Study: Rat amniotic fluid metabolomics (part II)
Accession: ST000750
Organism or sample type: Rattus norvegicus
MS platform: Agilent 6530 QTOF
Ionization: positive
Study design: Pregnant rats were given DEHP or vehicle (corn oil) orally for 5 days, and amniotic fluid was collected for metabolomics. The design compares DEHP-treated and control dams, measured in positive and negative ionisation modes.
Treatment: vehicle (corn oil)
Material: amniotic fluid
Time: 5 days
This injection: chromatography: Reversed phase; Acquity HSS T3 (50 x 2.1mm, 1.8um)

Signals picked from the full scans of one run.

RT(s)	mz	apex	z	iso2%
268	320.079	2.0e3	-	-
270	333.695	3.3e3	-	-
270	151.036	2.2e3	-	-
270	184.996	1.9e3	-	-
270	144.986	2.0e3	-	-
271	229.155	4.0e3	-	-
272	129.979	3.1e3	-	-
272	130.002	1.9e3	-	-
273	158.995	1.8e3	-	-
274	132.008	3.0e3	-	-
276	248.119	2.3e3	-	-
277	179.069	2.3e3	-	-
277	136.037	2.1e3	-	-
278	127.985	2.1e3	-	-
281	273.216	3.1e3	1	-
281	242.064	3.0e3	1	-
281	168.011	2.0e3	-	-
282	251.071	8.5e3	1	-
282	226.016	3.6e3	1	-
282	267.044	3.1e3	-	-
282	215.023	7.8e3	-	-
282	175.034	7.4e3	1	-
282	257.036	2.9e3	-	-
282	216.059	2.0e3	-	-
282	169.013	2.0e3	-	-
283	321.063	2.8e3	1	-
283	189.531	2.8e3	-	-
284	147.503	2.1e3	-	-
285	180.091	3.2e3	-	-
285	181.086	2.6e3	-	-
286	166.078	2.0e3	-	-
287	202.048	2.5e3	-	-
288	129.983	3.4e3	-	-
288	178.122	2.0e3	-	-
289	168.013	1.9e3	-	-
289	128.071	1.8e3	-	-
290	261.131	7.3e3	-	-
290	130.159	2.4e3	-	-
291	143.106	2.1e3	-	-
292	190.051	5.5e3	-	-
